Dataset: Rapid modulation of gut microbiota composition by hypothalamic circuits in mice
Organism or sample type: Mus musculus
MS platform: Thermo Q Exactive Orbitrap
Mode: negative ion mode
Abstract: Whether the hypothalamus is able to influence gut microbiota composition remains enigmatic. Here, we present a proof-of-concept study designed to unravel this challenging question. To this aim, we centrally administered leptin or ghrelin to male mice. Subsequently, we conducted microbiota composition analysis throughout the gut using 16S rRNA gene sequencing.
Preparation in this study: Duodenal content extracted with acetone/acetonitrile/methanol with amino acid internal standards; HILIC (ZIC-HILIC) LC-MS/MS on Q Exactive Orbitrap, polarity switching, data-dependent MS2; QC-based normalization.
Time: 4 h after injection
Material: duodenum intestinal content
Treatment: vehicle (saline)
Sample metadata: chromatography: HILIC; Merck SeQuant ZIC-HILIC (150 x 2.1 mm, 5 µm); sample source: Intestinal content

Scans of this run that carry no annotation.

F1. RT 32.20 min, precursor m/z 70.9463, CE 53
mz = [53.891,63.435,65.098,66.290]
rel = [100,85,94,90]

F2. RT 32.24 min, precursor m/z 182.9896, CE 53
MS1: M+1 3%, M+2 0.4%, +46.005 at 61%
mz = [68.996,112.987]
rel = [100,26]

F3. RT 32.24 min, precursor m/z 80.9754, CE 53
mz = [52.409,54.386,65.814,72.461]
rel = [94,96,99,100]

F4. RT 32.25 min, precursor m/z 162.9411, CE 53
mz = [61.988]
rel = [100]

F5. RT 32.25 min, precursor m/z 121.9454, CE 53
mz = [61.988]
rel = [100]

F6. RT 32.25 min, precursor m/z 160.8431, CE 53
mz = [56.994,62.089,63.304,86.712,92.162,160.844]
rel = [16,18,19,21,22,100]

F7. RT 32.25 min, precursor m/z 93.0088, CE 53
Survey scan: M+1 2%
mz = [64.007,65.015,65.999,93.010]
rel = [45,88,38,100]

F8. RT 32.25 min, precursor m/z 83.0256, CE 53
mz = [55.100,55.115,61.437,66.523,83.026]
rel = [9,9,10,10,100]

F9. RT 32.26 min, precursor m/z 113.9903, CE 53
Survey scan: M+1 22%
mz = [68.996,69.999,72.504,76.357,81.797,83.444,91.991]
rel = [82,100,43,36,38,38,61]

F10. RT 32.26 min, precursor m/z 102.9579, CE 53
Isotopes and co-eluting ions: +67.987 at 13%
mz = [54.246,55.495,59.014,61.988,82.314,93.853]
rel = [48,47,87,100,51,71]

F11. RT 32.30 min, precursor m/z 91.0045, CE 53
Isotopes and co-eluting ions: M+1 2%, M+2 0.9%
mz = [60.012,62.100,65.799,76.663,84.497,88.033]
rel = [84,92,88,90,84,100]

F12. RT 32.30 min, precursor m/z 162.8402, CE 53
mz = [61.988,91.992,162.840]
rel = [100,5,16]

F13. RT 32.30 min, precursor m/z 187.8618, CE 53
mz = [56.962,61.988,71.017,91.992,141.870,159.879]
rel = [11,100,12,22,47,30]

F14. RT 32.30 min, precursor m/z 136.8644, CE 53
mz = [59.004,65.998,99.072,136.864]
rel = [16,36,19,100]

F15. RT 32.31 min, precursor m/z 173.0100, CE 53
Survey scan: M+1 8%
mz = [64.617,81.229,86.243,91.988,91.993,107.050,109.349,140.709,152.448]
rel = [47,58,52,67,100,77,68,57,69]

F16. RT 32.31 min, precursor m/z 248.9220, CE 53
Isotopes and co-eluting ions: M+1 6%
mz = [61.988,91.990,99.927,195.065]
rel = [33,54,100,31]

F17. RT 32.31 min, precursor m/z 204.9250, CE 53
mz = [61.988,68.894,80.014,124.024,138.846]
rel = [100,9,9,11,10]

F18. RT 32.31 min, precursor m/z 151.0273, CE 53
mz = [55.368,72.821,75.548,91.992,95.444,111.341,148.715]
rel = [61,57,63,100,63,68,71]

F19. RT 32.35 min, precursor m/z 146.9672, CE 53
mz = [61.988]
rel = [100]

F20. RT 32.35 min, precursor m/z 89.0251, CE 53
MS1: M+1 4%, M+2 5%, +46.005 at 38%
mz = [50.351,54.353,64.586,67.586,72.575,73.587,77.087,77.380,77.607,86.713,89.025]
rel = [6,6,7,9,8,7,6,8,7,8,100]

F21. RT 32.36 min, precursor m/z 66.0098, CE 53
mz = [56.301,66.010]
rel = [1,100]

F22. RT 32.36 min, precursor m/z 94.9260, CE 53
mz = [61.053,89.898,91.990,94.926]
rel = [34,38,67,100]

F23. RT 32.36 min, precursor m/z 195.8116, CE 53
mz = [50.683,61.988,63.410,91.989,94.850,97.443,104.665,129.236,130.354,160.843,177.660]
rel = [46,67,41,67,48,49,45,45,52,100,43]

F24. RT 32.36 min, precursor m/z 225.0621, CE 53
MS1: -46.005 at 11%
mz = [56.997,91.989,91.994,117.913,169.810]
rel = [43,100,92,56,54]

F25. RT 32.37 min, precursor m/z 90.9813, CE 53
mz = [51.677,51.722,62.149,71.612]
rel = [89,85,98,100]

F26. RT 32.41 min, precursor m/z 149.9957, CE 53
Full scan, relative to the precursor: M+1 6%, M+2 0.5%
mz = [60.071,62.004,106.006,149.996]
rel = [14,15,48,100]

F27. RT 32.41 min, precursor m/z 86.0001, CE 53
mz = [53.211,54.085,58.402,59.500,62.249,76.381,86.000]
rel = [5,4,5,5,5,5,100]

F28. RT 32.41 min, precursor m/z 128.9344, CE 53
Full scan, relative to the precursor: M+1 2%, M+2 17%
mz = [53.644,56.487,62.219,84.944,85.030,86.712,88.117]
rel = [10,11,14,100,14,11,11]

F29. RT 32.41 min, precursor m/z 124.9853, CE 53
mz = [61.988,91.990,96.961]
rel = [100,8,13]

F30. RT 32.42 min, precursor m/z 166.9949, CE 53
mz = [50.293,55.463,56.289,58.753,61.250,67.875,68.201,68.996,86.501,91.991,104.375,107.005,123.440]
rel = [15,16,16,17,16,16,16,100,18,22,16,16,21]

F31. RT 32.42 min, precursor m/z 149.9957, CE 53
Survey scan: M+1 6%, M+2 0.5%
mz = [71.412,72.367,79.060,89.763,91.992]
rel = [47,51,51,67,100]

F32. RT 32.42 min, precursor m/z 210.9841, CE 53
mz = [61.994,85.866,131.056,141.182]
rel = [89,92,99,100]

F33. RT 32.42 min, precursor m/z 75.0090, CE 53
mz = [53.806,59.698,73.453,75.009]
rel = [21,23,21,100]

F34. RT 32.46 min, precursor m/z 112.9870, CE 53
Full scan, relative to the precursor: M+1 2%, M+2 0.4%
mz = [68.996]
rel = [100]

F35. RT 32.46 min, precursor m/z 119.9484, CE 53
mz = [61.988]
rel = [100]

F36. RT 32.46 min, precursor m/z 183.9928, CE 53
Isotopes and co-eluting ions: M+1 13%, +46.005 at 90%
mz = [68.996,69.999,112.987,113.991]
rel = [100,55,12,18]

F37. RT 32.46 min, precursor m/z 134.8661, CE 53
mz = [65.015,77.920,79.085,91.987,91.993,92.026,99.927,134.867]
rel = [16,6,6,8,10,52,15,100]

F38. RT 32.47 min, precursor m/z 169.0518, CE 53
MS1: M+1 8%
mz = [76.928,79.958,83.014,91.990,91.995,169.052]
rel = [53,58,100,99,50,63]

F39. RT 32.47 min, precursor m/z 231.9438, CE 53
mz = [61.988,75.736,89.131,90.842,91.990,99.927,112.604]
rel = [100,7,6,6,11,15,6]

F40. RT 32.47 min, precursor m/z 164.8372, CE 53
mz = [61.989,68.014,73.905,91.992,164.837]
rel = [100,50,47,72,95]

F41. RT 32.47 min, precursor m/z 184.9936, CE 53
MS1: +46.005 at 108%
mz = [50.930,68.996,91.991,114.991]
rel = [14,100,36,27]

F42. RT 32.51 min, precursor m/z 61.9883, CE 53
mz = [61.988]
rel = [100]

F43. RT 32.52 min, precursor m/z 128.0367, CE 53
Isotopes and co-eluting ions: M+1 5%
mz = [59.928,61.963,91.991,111.935,128.037]
rel = [9,9,26,10,100]

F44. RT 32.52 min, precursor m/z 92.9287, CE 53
mz = [64.007,65.015,65.999,92.929]
rel = [32,100,49,80]

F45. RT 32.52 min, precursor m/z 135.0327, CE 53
mz = [52.083,65.015,66.010,91.993,92.026,135.033]
rel = [11,70,25,20,100,71]

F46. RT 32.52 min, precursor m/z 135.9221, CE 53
mz = [61.988,81.008,91.991]
rel = [100,8,10]

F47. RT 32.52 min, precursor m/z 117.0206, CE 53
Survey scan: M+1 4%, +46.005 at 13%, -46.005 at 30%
mz = [62.922,73.030,99.927,117.022]
rel = [15,100,65,17]

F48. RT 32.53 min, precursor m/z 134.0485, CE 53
mz = [77.073,91.992,92.026,107.038,134.049]
rel = [37,100,39,64,96]

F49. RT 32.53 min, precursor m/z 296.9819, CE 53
mz = [68.996,91.993,183.014,266.718,270.996]
rel = [100,21,37,19,18]

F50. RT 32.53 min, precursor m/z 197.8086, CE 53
mz = [61.989,91.993,94.916,105.144,105.919,162.841]
rel = [81,42,33,39,39,100]

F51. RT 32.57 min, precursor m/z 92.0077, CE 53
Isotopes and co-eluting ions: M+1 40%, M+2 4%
mz = [54.243,61.131,75.885]
rel = [100,80,92]

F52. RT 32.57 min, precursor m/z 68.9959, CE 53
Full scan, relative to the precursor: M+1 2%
mz = [51.612,52.862,52.926,53.687,53.706,55.045,57.567,57.741,57.834,58.597,60.085,60.530,60.569,61.811,61.924,63.697,64.656,66.270]
rel = [82,77,72,77,91,70,86,83,83,84,77,78,79,100,79,78,77,80]

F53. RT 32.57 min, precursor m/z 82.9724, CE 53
mz = [52.951,53.238,55.334,58.255,66.871,67.467,75.602]
rel = [91,89,100,91,89,93,100]

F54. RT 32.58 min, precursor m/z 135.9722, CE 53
mz = [61.988,66.018,91.992,98.901,104.928,107.088,108.936,135.973]
rel = [100,6,13,6,6,7,7,20]

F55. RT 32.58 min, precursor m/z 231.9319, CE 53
mz = [50.061,61.988,69.912,99.927,146.988]
rel = [5,100,6,18,6]

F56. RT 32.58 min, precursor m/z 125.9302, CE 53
mz = [86.508,91.992,125.931]
rel = [49,66,100]

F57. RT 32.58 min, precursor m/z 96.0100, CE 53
mz = [50.003,55.484,55.651,66.620,68.014,86.183,96.010]
rel = [68,12,13,13,100,16,36]

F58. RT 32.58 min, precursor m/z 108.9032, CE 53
mz = [52.540,57.104,65.735]
rel = [92,98,100]

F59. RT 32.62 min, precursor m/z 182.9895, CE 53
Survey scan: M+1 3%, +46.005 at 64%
mz = [68.996,112.987]
rel = [100,26]

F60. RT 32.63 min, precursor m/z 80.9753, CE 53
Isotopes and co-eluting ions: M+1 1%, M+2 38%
mz = [55.988,62.821,77.503]
rel = [81,97,100]

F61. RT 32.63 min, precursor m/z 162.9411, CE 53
mz = [61.988]
rel = [100]

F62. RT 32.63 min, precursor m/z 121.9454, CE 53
mz = [61.988]
rel = [100]

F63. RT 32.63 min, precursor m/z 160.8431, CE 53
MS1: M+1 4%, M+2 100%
mz = [50.992,53.055,91.988,91.993,160.844]
rel = [13,12,21,34,100]
